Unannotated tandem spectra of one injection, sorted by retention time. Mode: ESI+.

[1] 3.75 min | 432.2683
productMz: 72.0867, height: 98 | productMz: 84.0867, height: 65 | productMz: 86.1025, height: 458 | productMz: 119.0552, height: 57 | productMz: 120.0862, height: 75 | productMz: 129.1076, height: 93 | productMz: 130.0703, height: 63 | productMz: 130.0912, height: 116 | productMz: 136.0810, height: 1000 | productMz: 137.0840, height: 116 | productMz: 147.1179, height: 248 | productMz: 159.0984, height: 142 | productMz: 170.0639, height: 76 | productMz: 173.1335, height: 44 | productMz: 185.1687, height: 52 | productMz: 187.1126, height: 299 | productMz: 188.1128, height: 47 | productMz: 199.1838, height: 91 | productMz: 215.1068, height: 185 | productMz: 216.1264, height: 59 | productMz: 224.0691, height: 53 | productMz: 228.0672, height: 420 | productMz: 233.0949, height: 47 | productMz: 249.1627, height: 170 | productMz: 251.1047, height: 103 | productMz: 255.1163, height: 102 | productMz: 260.2009, height: 124 | productMz: 273.1272, height: 469 | productMz: 274.1299, height: 92 | productMz: 279.1016, height: 529 | productMz: 280.1042, height: 67 | productMz: 328.1918, height: 92 | productMz: 345.1924, height: 78 | productMz: 373.2841, height: 87 | productMz: 378.1698, height: 227 | productMz: 429.2457, height: 47

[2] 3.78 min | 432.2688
productMz: 72.0875, height: 32 | productMz: 84.0872, height: 37 | productMz: 86.1021, height: 277 | productMz: 110.0768, height: 53 | productMz: 120.0866, height: 67 | productMz: 129.1076, height: 36 | productMz: 130.0703, height: 48 | productMz: 130.0903, height: 38 | productMz: 136.0809, height: 387 | productMz: 137.0841, height: 33 | productMz: 147.1191, height: 92 | productMz: 159.0961, height: 78 | productMz: 167.0752, height: 38 | productMz: 180.1043, height: 31 | productMz: 187.1122, height: 70 | productMz: 199.1838, height: 74 | productMz: 210.1556, height: 33 | productMz: 215.1073, height: 74 | productMz: 227.1842, height: 38 | productMz: 228.0670, height: 1000 | productMz: 229.0728, height: 78 | productMz: 229.1612, height: 61 | productMz: 251.1094, height: 78 | productMz: 255.1172, height: 60 | productMz: 260.1999, height: 64 | productMz: 263.1437, height: 49 | productMz: 273.1263, height: 102 | productMz: 274.1260, height: 43 | productMz: 279.1016, height: 185 | productMz: 345.1901, height: 106 | productMz: 346.1987, height: 48 | productMz: 378.1684, height: 68 | productMz: 391.2139, height: 52 | productMz: 414.2214, height: 31 | productMz: 429.2499, height: 50 | productMz: 430.2475, height: 33

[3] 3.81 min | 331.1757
productMz: 119.0908, height: 47 | productMz: 120.0858, height: 46 | productMz: 133.1053, height: 32 | productMz: 137.1024, height: 30 | productMz: 155.0903, height: 45 | productMz: 159.1225, height: 38 | productMz: 185.1371, height: 30 | productMz: 195.1212, height: 30 | productMz: 211.1488, height: 36 | productMz: 213.1675, height: 36 | productMz: 239.1812, height: 32 | productMz: 241.1989, height: 61 | productMz: 251.1803, height: 45 | productMz: 259.1556, height: 979 | productMz: 259.2079, height: 36 | productMz: 260.1591, height: 91 | productMz: 269.1940, height: 134 | productMz: 287.2036, height: 107 | productMz: 331.1766, height: 1000

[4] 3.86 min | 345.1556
productMz: 86.1012, height: 46 | productMz: 95.0931, height: 32 | productMz: 107.0564, height: 32 | productMz: 107.0912, height: 46 | productMz: 130.0695, height: 32 | productMz: 131.0882, height: 47 | productMz: 132.0862, height: 32 | productMz: 147.1204, height: 42 | productMz: 148.0830, height: 31 | productMz: 155.0650, height: 31 | productMz: 157.1050, height: 63 | productMz: 159.1243, height: 43 | productMz: 162.0548, height: 34 | productMz: 171.1551, height: 46 | productMz: 173.1328, height: 47 | productMz: 183.1147, height: 34 | productMz: 205.0598, height: 31 | productMz: 206.1184, height: 41 | productMz: 222.0732, height: 33 | productMz: 225.0637, height: 31 | productMz: 243.0919, height: 36 | productMz: 254.2044, height: 33 | productMz: 272.2185, height: 36 | productMz: 273.1338, height: 1000 | productMz: 274.1363, height: 84 | productMz: 287.1486, height: 113 | productMz: 299.0959, height: 33 | productMz: 309.0928, height: 45 | productMz: 327.0912, height: 34 | productMz: 345.1566, height: 894

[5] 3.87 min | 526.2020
productMz: 86.1029, height: 33 | productMz: 110.0771, height: 73 | productMz: 120.0858, height: 54 | productMz: 130.0708, height: 14 | productMz: 136.0801, height: 40 | productMz: 138.0735, height: 18 | productMz: 147.1215, height: 15 | productMz: 149.0676, height: 13 | productMz: 159.0949, height: 22 | productMz: 159.1239, height: 15 | productMz: 162.0614, height: 31 | productMz: 177.0572, height: 34 | productMz: 180.1049, height: 30 | productMz: 200.1430, height: 18 | productMz: 213.1262, height: 13 | productMz: 218.1075, height: 31 | productMz: 229.1199, height: 16 | productMz: 229.1605, height: 14 | productMz: 250.1484, height: 15 | productMz: 257.1442, height: 30 | productMz: 283.1659, height: 13 | productMz: 285.1401, height: 55 | productMz: 286.1402, height: 14 | productMz: 294.0321, height: 13 | productMz: 322.1747, height: 23 | productMz: 323.0966, height: 21 | productMz: 350.1740, height: 21 | productMz: 351.1809, height: 14 | productMz: 380.2069, height: 22 | productMz: 381.1025, height: 13 | productMz: 401.1552, height: 14 | productMz: 481.2689, height: 17 | productMz: 523.2814, height: 23 | productMz: 524.1868, height: 17 | productMz: 524.2589, height: 14 | productMz: 526.2004, height: 1000

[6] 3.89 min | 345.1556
productMz: 86.1019, height: 60 | productMz: 91.0596, height: 63 | productMz: 105.0762, height: 131 | productMz: 110.0769, height: 51 | productMz: 119.0905, height: 98 | productMz: 120.0863, height: 92 | productMz: 130.0711, height: 101 | productMz: 131.0897, height: 83 | productMz: 132.1074, height: 61 | productMz: 133.1070, height: 103 | productMz: 144.0864, height: 121 | productMz: 147.0824, height: 50 | productMz: 147.1218, height: 100 | productMz: 159.0965, height: 58 | productMz: 160.0830, height: 68 | productMz: 161.1374, height: 51 | productMz: 166.0902, height: 63 | productMz: 173.1313, height: 91 | productMz: 202.0213, height: 55 | productMz: 211.0610, height: 58 | productMz: 239.0834, height: 61 | productMz: 241.1063, height: 58 | productMz: 273.1339, height: 902 | productMz: 274.1344, height: 96 | productMz: 287.1497, height: 124 | productMz: 345.1547, height: 1000

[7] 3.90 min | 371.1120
productMz: 84.0898, height: 49 | productMz: 85.0907, height: 59 | productMz: 86.1044, height: 88 | productMz: 107.0534, height: 49 | productMz: 110.0764, height: 62 | productMz: 119.0926, height: 55 | productMz: 120.0856, height: 132 | productMz: 121.1047, height: 66 | productMz: 124.0835, height: 55 | productMz: 129.1042, height: 61 | productMz: 131.0743, height: 58 | productMz: 131.0902, height: 57 | productMz: 133.1064, height: 88 | productMz: 145.1076, height: 72 | productMz: 157.1068, height: 59 | productMz: 159.1211, height: 104 | productMz: 163.1177, height: 51 | productMz: 166.0892, height: 64 | productMz: 180.1052, height: 57 | productMz: 239.0976, height: 51 | productMz: 247.0825, height: 48 | productMz: 268.1017, height: 76 | productMz: 273.1890, height: 57 | productMz: 285.1025, height: 76 | productMz: 287.1003, height: 58 | productMz: 303.1124, height: 78 | productMz: 303.1804, height: 1000 | productMz: 369.2206, height: 120

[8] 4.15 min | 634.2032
productMz: 518.2269, height: 38 | productMz: 534.2213, height: 141 | productMz: 535.2254, height: 41 | productMz: 536.2369, height: 1000 | productMz: 537.2398, height: 346 | productMz: 538.2368, height: 81 | productMz: 554.2470, height: 48

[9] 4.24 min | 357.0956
productMz: 79.0590, height: 45 | productMz: 95.0910, height: 99 | productMz: 105.0734, height: 58 | productMz: 107.0903, height: 94 | productMz: 109.1067, height: 61 | productMz: 119.0889, height: 68 | productMz: 121.1039, height: 49 | productMz: 129.0746, height: 49 | productMz: 133.1063, height: 82 | productMz: 135.1220, height: 54 | productMz: 136.9258, height: 54 | productMz: 143.0913, height: 51 | productMz: 145.1052, height: 83 | productMz: 147.1227, height: 100 | productMz: 154.9361, height: 66 | productMz: 157.1044, height: 45 | productMz: 159.1228, height: 79 | productMz: 161.1380, height: 57 | productMz: 177.1307, height: 53 | productMz: 183.1208, height: 85 | productMz: 185.1360, height: 49 | productMz: 215.1287, height: 176 | productMz: 227.1840, height: 49 | productMz: 269.1274, height: 134 | productMz: 287.1499, height: 1000 | productMz: 288.1530, height: 173 | productMz: 294.9351, height: 45 | productMz: 346.0899, height: 46

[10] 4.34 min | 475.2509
productMz: 85.0351, height: 98 | productMz: 130.0912, height: 75 | productMz: 144.1066, height: 59 | productMz: 151.1160, height: 104 | productMz: 169.1251, height: 65 | productMz: 180.1069, height: 832 | productMz: 181.1109, height: 152 | productMz: 211.0695, height: 139 | productMz: 229.0788, height: 285 | productMz: 243.0938, height: 59 | productMz: 247.0885, height: 275 | productMz: 253.1140, height: 108 | productMz: 253.1468, height: 244 | productMz: 255.0938, height: 76 | productMz: 269.1093, height: 122 | productMz: 271.1276, height: 121 | productMz: 273.1056, height: 93 | productMz: 287.1201, height: 74 | productMz: 303.1734, height: 83 | productMz: 333.1770, height: 352 | productMz: 335.1917, height: 79 | productMz: 347.1647, height: 115 | productMz: 351.1874, height: 1000 | productMz: 352.1908, height: 167 | productMz: 353.1976, height: 61 | productMz: 369.1978, height: 602 | productMz: 370.2032, height: 129 | productMz: 387.2086, height: 134 | productMz: 405.2498, height: 696 | productMz: 406.2533, height: 112 | productMz: 433.1599, height: 412 | productMz: 434.1651, height: 94 | productMz: 435.1612, height: 68 | productMz: 451.1690, height: 351 | productMz: 452.1713, height: 77 | productMz: 475.2496, height: 326

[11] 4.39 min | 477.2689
productMz: 85.0345, height: 34 | productMz: 333.1759, height: 27 | productMz: 351.1867, height: 72 | productMz: 369.1945, height: 32 | productMz: 405.2483, height: 773 | productMz: 406.2520, height: 171 | productMz: 407.2556, height: 28 | productMz: 433.1615, height: 23 | productMz: 451.1721, height: 29 | productMz: 477.2693, height: 1000

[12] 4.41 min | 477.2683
productMz: 95.0907, height: 24 | productMz: 126.0241, height: 28 | productMz: 130.0545, height: 21 | productMz: 180.1062, height: 26 | productMz: 247.0889, height: 34 | productMz: 333.1806, height: 51 | productMz: 337.2556, height: 25 | productMz: 351.1858, height: 87 | productMz: 352.1928, height: 22 | productMz: 369.1985, height: 52 | productMz: 370.2033, height: 33 | productMz: 405.2491, height: 698 | productMz: 406.2518, height: 203 | productMz: 407.2547, height: 35 | productMz: 434.1614, height: 30 | productMz: 451.1688, height: 25 | productMz: 462.2755, height: 22 | productMz: 475.2464, height: 39 | productMz: 477.2684, height: 1000

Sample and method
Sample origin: Mus musculus
MS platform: impact
Preparation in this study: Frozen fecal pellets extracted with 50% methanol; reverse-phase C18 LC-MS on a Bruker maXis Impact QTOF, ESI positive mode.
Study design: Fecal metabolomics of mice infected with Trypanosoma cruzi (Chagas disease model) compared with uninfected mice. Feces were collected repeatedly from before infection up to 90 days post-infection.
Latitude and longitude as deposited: 32.84 N, 117.26 W
Treatment: Trypanosoma cruzi infection (CL+Luc)
Material: feces
Method: LC-MS C18 positive ESI, maXis Impact
Time: day 21 post-infection
Infection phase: post
Health: Chagas disease (infected)
Extract: 50% methanol
Repository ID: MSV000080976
